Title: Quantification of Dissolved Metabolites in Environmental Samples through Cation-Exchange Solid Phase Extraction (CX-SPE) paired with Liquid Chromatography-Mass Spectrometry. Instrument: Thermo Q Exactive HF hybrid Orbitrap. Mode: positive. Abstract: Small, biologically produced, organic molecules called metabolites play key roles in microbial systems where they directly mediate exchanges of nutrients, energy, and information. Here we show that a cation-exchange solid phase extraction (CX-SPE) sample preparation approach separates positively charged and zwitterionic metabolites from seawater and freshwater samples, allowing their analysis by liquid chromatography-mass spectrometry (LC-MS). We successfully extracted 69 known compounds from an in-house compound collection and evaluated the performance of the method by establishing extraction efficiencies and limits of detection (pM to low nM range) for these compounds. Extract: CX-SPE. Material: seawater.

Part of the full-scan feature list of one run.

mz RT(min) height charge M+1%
137.096 1.72 3.4e4 - -
227.183 1.72 3.3e4 - -
179.035 1.72 2.9e4 - -
342.080 1.74 7.4e4 - -
145.122 1.74 7.1e4 - -
384.222 1.74 6.9e4 - -
197.100 1.74 5.9e4 - -
169.122 1.74 5.9e4 - -
288.228 1.74 5.3e4 - -
151.112 1.74 4.8e4 - -
252.189 1.74 4.6e4 - -
197.117 1.74 3.6e4 - -
264.159 1.74 2.5e4 - -
172.146 1.75 7.9e4 - -
204.102 1.75 7.0e4 - -
230.085 1.75 5.1e4 - -
189.091 1.75 5.0e4 - -
164.107 1.75 5.0e4 - -
123.117 1.75 4.9e4 - -
244.133 1.75 4.9e4 - -
241.227 1.75 4.4e4 - -
133.101 1.75 3.8e4 - -
290.232 1.75 3.5e4 - -
186.149 1.75 3.4e4 - -
214.180 1.75 3.1e4 - -
256.154 1.75 3.1e4 - -
266.174 1.75 3.1e4 - -
106.065 1.75 2.6e4 - -
262.165 1.75 2.6e4 - -
127.075 1.75 2.5e4 - -
84.045 1.75 2.5e4 - -
237.170 1.77 7.0e4 - -
204.138 1.77 4.9e4 - -
289.248 1.77 4.9e4 - -
476.306 1.77 4.8e4 - -
222.149 1.77 4.7e4 - -
352.233 1.77 3.8e4 - -
200.128 1.77 3.7e4 - -
161.096 1.77 3.3e4 - -
337.208 1.77 3.2e4 - -
201.091 1.77 3.2e4 - -
265.155 1.77 3.1e4 - -
302.244 1.79 7.8e4 - -
155.107 1.79 7.6e4 - -
145.134 1.79 7.3e4 - -
209.099 1.79 5.3e4 - -
220.133 1.79 4.5e4 - -
226.144 1.79 4.2e4 - -
93.070 1.79 3.5e4 - -
331.201 1.79 3.5e4 - -
227.340 1.79 3.3e4 - -
175.075 1.79 3.2e4 - -
81.070 1.79 2.8e4 - -
484.058 1.79 2.7e4 - -
234.112 1.79 2.6e4 - -
150.091 1.80 7.0e4 - -
221.074 1.80 6.9e4 - -
405.053 1.80 6.8e4 - -
165.091 1.80 4.5e4 - -
107.049 1.80 3.6e4 - -
177.127 1.80 3.5e4 - -
203.081 1.80 3.5e4 - -
210.149 1.80 3.4e4 - -
127.112 1.80 3.1e4 - -
102.067 1.80 3.1e4 - -
100.087 1.80 2.7e4 - -
379.332 1.82 8.8e4 - -
252.207 1.82 8.7e4 - -
95.086 1.82 8.2e4 - -
290.269 1.82 7.4e4 - -
286.157 1.82 5.0e4 - -
208.170 1.82 4.2e4 - -
678.995 1.82 4.0e4 - -
158.096 1.82 3.9e4 - -
391.332 1.82 3.5e4 - -
230.118 1.82 3.3e4 - -
371.092 1.82 3.2e4 - -
250.144 1.82 2.7e4 - -
236.128 1.82 2.4e4 - -
149.096 1.83 6.2e4 - -
190.123 1.83 5.2e4 - -
300.169 1.83 3.7e4 - -
108.081 1.83 3.2e4 - -
273.147 1.83 2.8e4 - -
398.125 1.83 2.8e4 - -
106.053 1.85 8.7e4 - -
216.159 1.85 8.3e4 - -
161.060 1.85 7.4e4 - -
223.154 1.85 4.9e4 - -
180.067 1.85 4.7e4 - -
447.160 1.85 3.1e4 - -
274.212 1.85 2.7e4 - -
166.123 1.87 6.2e4 - -
156.138 1.87 5.8e4 - -
179.118 1.87 4.7e4 - -
458.025 1.87 4.1e4 - -
131.118 1.87 3.9e4 - -
294.133 1.87 2.7e4 - -
131.162 1.87 2.6e4 - -
165.102 1.88 6.8e4 - -
139.112 1.88 4.8e4 - -
227.335 1.88 3.0e4 - -
154.097 1.88 3.0e4 - -
182.139 1.90 8.2e4 - -
154.123 1.90 7.3e4 - -
187.079 1.90 6.7e4 - -
122.060 1.90 5.7e4 - -
206.118 1.90 3.9e4 - -
135.097 1.90 3.5e4 - -
722.509 1.90 3.2e4 - -
467.149 1.90 3.1e4 - -
180.138 1.90 2.9e4 - -
436.342 1.90 2.5e4 - -
391.189 1.90 2.4e4 - -
138.969 1.90 2.3e4 - -
327.201 1.91 8.3e4 - -
212.164 1.91 8.1e4 - -
104.037 1.91 8.0e4 - -
198.149 1.91 8.0e4 - -
134.090 1.91 7.7e4 - -
188.107 1.91 6.1e4 - -
389.257 1.91 4.7e4 - -
229.032 1.91 4.4e4 - -
314.180 1.91 4.2e4 - -
144.081 1.91 3.8e4 - -
279.159 1.91 3.1e4 - -
133.084 1.91 3.1e4 - -
138.055 1.91 2.4e4 - -
139.098 1.91 2.2e4 - -
222.113 1.93 4.4e4 - -
195.113 1.93 3.3e4 - -
168.113 1.93 2.6e4 - -
121.029 1.94 4.2e4 - -
187.144 1.94 4.1e4 - -
224.100 1.94 2.3e4 - -
143.118 1.94 1.9e4 - -
125.060 1.96 7.6e4 - -
96.058 1.96 1.8e4 - -
429.279 1.97 5.0e4 - -
130.065 1.97 3.4e4 - -
121.065 1.97 3.0e4 - -
107.086 1.99 7.2e4 - -
152.107 1.99 6.4e4 - -
85.065 1.99 4.6e4 - -
212.900 1.99 3.0e4 - -
211.294 1.99 2.9e4 - -
394.234 1.99 2.9e4 - -
209.138 1.99 2.9e4 - -
506.205 1.99 2.4e4 - -
121.086 2.00 4.9e4 - -
202.144 2.00 4.7e4 - -
297.049 2.00 3.2e4 - -
202.086 2.00 3.0e4 - -
590.064 2.00 2.4e4 - -
151.092 2.02 3.6e4 - -
185.117 2.04 7.0e4 - -
298.156 2.04 4.1e4 - -
226.090 2.04 3.5e4 - -
285.181 2.05 8.0e4 - -
284.207 2.05 7.3e4 - -
343.295 2.05 6.8e4 - -
111.044 2.05 5.6e4 - -
453.344 2.05 5.4e4 - -
324.077 2.05 4.5e4 - -
667.161 2.05 4.1e4 - -
446.259 2.05 3.1e4 - -
399.972 2.05 2.4e4 - -
244.154 2.05 2.2e4 - -
180.113 2.05 2.0e4 - -
540.535 2.05 2.0e4 - -
240.232 2.05 1.9e4 - -
171.102 2.07 5.6e4 - -
101.060 2.07 2.2e4 - -
154.050 2.08 3.3e4 - -
174.091 2.08 3.1e4 - -
229.199 2.08 2.3e4 - -
288.144 2.08 2.0e4 - -
157.083 2.10 4.7e4 - -
171.055 2.10 4.6e4 - -
206.081 2.10 3.5e4 - -
274.213 2.10 3.2e4 - -
84.045 2.10 2.3e4 - -
102.067 2.10 2.2e4 - -
101.108 2.10 2.2e4 - -
155.087 2.10 2.0e4 - -
308.197 2.10 2.0e4 - -
402.234 2.12 5.2e4 - -
152.128 2.12 4.7e4 - -
198.055 2.12 4.4e4 - -
153.102 2.12 3.9e4 - -
144.927 2.12 2.5e4 - -
149.014 2.12 2.5e4 - -
403.234 2.13 2.8e4 - -
208.170 2.13 2.1e4 - -
442.058 2.15 8.6e4 - -
653.146 2.15 4.6e4 - -
412.390 2.15 4.1e4 - -
91.042 2.15 2.2e4 - -
160.076 2.16 8.6e4 - -
193.133 2.16 8.1e4 - -
133.086 2.16 7.5e4 - -
177.112 2.16 6.2e4 - -
271.996 2.16 5.3e4 - -
143.118 2.16 4.7e4 - -
302.305 2.16 3.9e4 - -
340.259 2.16 3.8e4 - -
157.076 2.16 3.2e4 - -
162.103 2.16 3.1e4 - -
484.057 2.16 2.7e4 - -
680.480 2.16 2.4e4 - -
226.122 2.16 2.4e4 - -
216.095 2.16 2.3e4 - -
194.129 2.16 2.2e4 - -
227.325 2.16 2.2e4 - -
411.260 2.16 2.1e4 - -
96.058 2.16 2.1e4 - -
230.118 2.16 1.9e4 - -
244.264 2.16 1.9e4 - -
120.066 2.16 1.9e4 - -
304.175 2.16 1.7e4 - -
260.128 2.16 1.6e4 - -
194.064 2.18 6.8e4 - -
397.974 2.18 5.3e4 - -
188.071 2.18 5.0e4 - -
202.050 2.18 2.6e4 - -
134.060 2.18 2.5e4 - -
215.103 2.18 2.2e4 - -
225.160 2.20 5.0e4 - -
131.060 2.20 4.7e4 - -
201.123 2.20 2.4e4 - -
358.207 2.23 8.8e4 - -
112.062 2.23 3.8e4 - -
155.118 2.23 3.7e4 - -
155.107 2.24 8.7e4 - -
284.197 2.24 6.3e4 - -
184.097 2.24 4.7e4 - -
178.086 2.24 3.8e4 - -
214.143 2.24 3.3e4 - -
217.107 2.26 8.6e4 - -
189.066 2.26 8.4e4 - -
172.097 2.26 8.3e4 - -
181.097 2.26 8.3e4 - -
163.050 2.26 8.3e4 - -
202.144 2.26 8.1e4 - -
137.071 2.26 7.9e4 - -
154.086 2.26 7.6e4 - -
198.088 2.26 7.6e4 - -
200.128 2.26 7.3e4 - -
198.112 2.26 6.4e4 - -
183.113 2.26 6.4e4 - -
230.140 2.26 6.2e4 - -
182.118 2.26 6.1e4 - -
195.113 2.26 6.0e4 - -
208.097 2.26 5.9e4 - -
226.108 2.26 5.6e4 - -
141.102 2.26 5.6e4 - -
190.086 2.26 5.6e4 - -
106.065 2.26 5.5e4 - -
209.129 2.26 5.3e4 - -
167.082 2.26 5.2e4 - -
170.081 2.26 5.1e4 - -
187.050 2.26 5.0e4 - -
120.056 2.26 4.7e4 - -
182.081 2.26 4.7e4 - -
173.079 2.26 4.7e4 - -
238.108 2.26 4.6e4 - -
224.128 2.26 4.6e4 - -
220.097 2.26 4.6e4 - -
240.123 2.26 4.5e4 - -
221.092 2.26 4.4e4 - -
268.154 2.26 4.3e4 - -
223.144 2.26 4.2e4 - -
406.189 2.26 4.0e4 - -
153.066 2.26 3.8e4 - -
237.123 2.26 3.6e4 - -
252.123 2.26 3.6e4 - -
315.158 2.26 3.6e4 - -
224.092 2.26 3.5e4 - -
246.134 2.26 3.4e4 - -
329.171 2.26 3.2e4 - -
345.181 2.26 3.2e4 - -
298.176 2.26 3.2e4 - -
244.154 2.26 3.1e4 - -
163.087 2.26 3.1e4 - -
294.133 2.26 3.0e4 - -
183.102 2.26 3.0e4 - -
204.124 2.26 2.9e4 - -
185.129 2.26 2.9e4 - -
144.081 2.26 2.7e4 - -
235.108 2.26 2.7e4 - -
86.097 2.26 2.5e4 - -
139.087 2.28 8.2e4 - -
196.097 2.28 5.9e4 - -
169.097 2.28 5.8e4 - -
225.123 2.28 5.3e4 - -
247.166 2.28 5.1e4 - -
281.150 2.28 5.0e4 - -
223.108 2.28 4.9e4 - -
359.243 2.28 4.8e4 - -
216.124 2.28 4.5e4 - -
249.123 2.28 4.5e4 - -
155.082 2.28 4.1e4 - -
123.055 2.28 3.8e4 - -
299.160 2.28 3.5e4 - -
128.071 2.28 2.7e4 - -
244.118 2.28 2.6e4 - -
134.090 2.28 2.5e4 - -
149.082 2.29 8.2e4 - -
394.189 2.29 7.5e4 - -
139.098 2.29 7.0e4 - -
233.186 2.29 6.9e4 - -
190.108 2.29 6.8e4 - -
145.097 2.29 6.3e4 - -
230.248 2.29 6.2e4 - -
164.093 2.29 6.2e4 - -
102.067 2.29 6.1e4 - -
202.108 2.29 6.0e4 - -
168.113 2.29 5.9e4 - -
315.191 2.29 5.8e4 - -
117.066 2.29 5.7e4 - -
167.093 2.29 5.5e4 - -
157.097 2.29 5.3e4 - -
134.071 2.29 5.2e4 - -
175.098 2.29 5.1e4 - -
156.077 2.29 4.7e4 - -
189.113 2.29 4.6e4 - -
140.118 2.29 4.4e4 - -
108.056 2.29 4.0e4 - -
153.077 2.29 3.9e4 - -
101.108 2.29 3.6e4 - -
177.113 2.29 3.4e4 - -
119.061 2.29 3.2e4 - -
207.124 2.29 3.1e4 - -
195.088 2.29 3.1e4 - -
100.087 2.29 2.9e4 - -
524.216 2.29 2.7e4 - -
114.066 2.29 2.7e4 - -
302.138 2.29 2.7e4 - -
102.055 2.29 2.1e4 - -
505.221 2.31 8.1e4 - -
229.118 2.31 6.0e4 - -
329.280 2.31 4.1e4 - -
215.103 2.31 3.4e4 - -
141.066 2.31 3.2e4 - -
216.095 2.31 2.9e4 - -
382.201 2.31 2.8e4 - -
211.294 2.32 3.0e4 - -
506.205 2.34 5.0e4 - -
315.300 2.34 3.9e4 - -
447.159 2.35 6.4e4 - -
198.124 2.35 6.4e4 - -
445.666 2.35 4.1e4 - -
251.055 2.35 4.1e4 - -
410.183 2.35 3.5e4 - -
138.969 2.35 1.9e4 - -
336.147 2.37 8.8e4 - -
461.139 2.37 6.3e4 - -
214.126 2.37 5.5e4 - -
252.049 2.37 3.9e4 - -
475.143 2.37 2.7e4 - -
161.096 2.37 2.7e4 - -
73.085 2.37 2.3e4 - -
110.080 2.37 2.2e4 - -
127.050 2.37 2.2e4 - -
615.262 2.38 6.1e4 - -
550.709 2.38 4.1e4 - -
438.179 2.38 3.9e4 - -
252.137 2.38 3.9e4 - -
136.971 2.38 2.8e4 - -
134.097 2.38 2.6e4 - -
105.074 2.38 2.6e4 - -
355.102 2.38 2.5e4 - -
282.030 2.40 6.5e4 - -
256.059 2.40 6.5e4 - -
578.275 2.40 6.5e4 1 36
398.125 2.40 4.1e4 - -
236.081 2.40 3.4e4 - -
261.160 2.40 2.7e4 - -
126.074 2.40 2.4e4 - -
680.480 2.40 2.3e4 - -
539.226 2.40 2.0e4 - -
134.118 2.40 1.9e4 - -
251.985 2.40 1.7e4 - -
126.078 2.41 4.3e4 - -
141.113 2.41 2.1e4 - -
294.134 2.41 2.0e4 - -
288.144 2.41 1.9e4 - -
521.217 2.41 1.6e4 - -
467.147 2.43 3.8e4 - -
96.058 2.43 3.1e4 - -
155.087 2.43 2.8e4 - -
227.317 2.43 2.8e4 - -
344.228 2.43 2.4e4 - -
564.259 2.43 2.2e4 - -
85.040 2.43 2.2e4 - -
178.986 2.43 1.9e4 - -
61.068 2.43 1.8e4 - -
157.170 2.43 1.6e4 - -
100.087 2.45 2.4e4 - -
383.134 2.45 2.3e4 - -
